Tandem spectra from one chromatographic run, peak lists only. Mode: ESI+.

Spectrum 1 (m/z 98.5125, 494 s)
+++ [40-100%]	78.001,87.004,96.014,97.010

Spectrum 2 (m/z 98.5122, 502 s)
+++ [40-100%]	79.018,88.006,96.004

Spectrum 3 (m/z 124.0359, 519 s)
+++ [40-100%]	124.088
++ [10-40%]	123.082,123.963,124.034
+ [0-10%]	122.957,123.043

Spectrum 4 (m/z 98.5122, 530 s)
+++ [40-100%]	87.008,88.037,96.009,97.011
++ [10-40%]	88.008,90.946

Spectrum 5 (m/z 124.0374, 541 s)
+++ [40-100%]	112.037,113.968

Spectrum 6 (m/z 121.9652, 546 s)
+++ [40-100%]	121.965
++ [10-40%]	109.040
+ [0-10%]	102.948,114.982

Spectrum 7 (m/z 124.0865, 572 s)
+++ [40-100%]	124.086
++ [10-40%]	123.963,124.035
+ [0-10%]	123.048,123.113,123.941,124.118

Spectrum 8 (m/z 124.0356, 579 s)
+++ [40-100%]	123.963,124.087
++ [10-40%]	124.036

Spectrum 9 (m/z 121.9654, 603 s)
+++ [40-100%]	121.965
+ [0-10%]	110.975

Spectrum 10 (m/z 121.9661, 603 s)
+++ [40-100%]	121.965
++ [10-40%]	79.018
+ [0-10%]	80.951,93.960,120.032

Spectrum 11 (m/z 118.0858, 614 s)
+++ [40-100%]	118.086
+ [0-10%]	76.931,115.976

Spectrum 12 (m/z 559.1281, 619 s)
+++ [40-100%]	559.130
+ [0-10%]	163.103,225.038,227.033,301.059,358.065,373.101,373.126,374.097,375.096

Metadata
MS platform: maXis 4G
Sample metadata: run type: blank
Data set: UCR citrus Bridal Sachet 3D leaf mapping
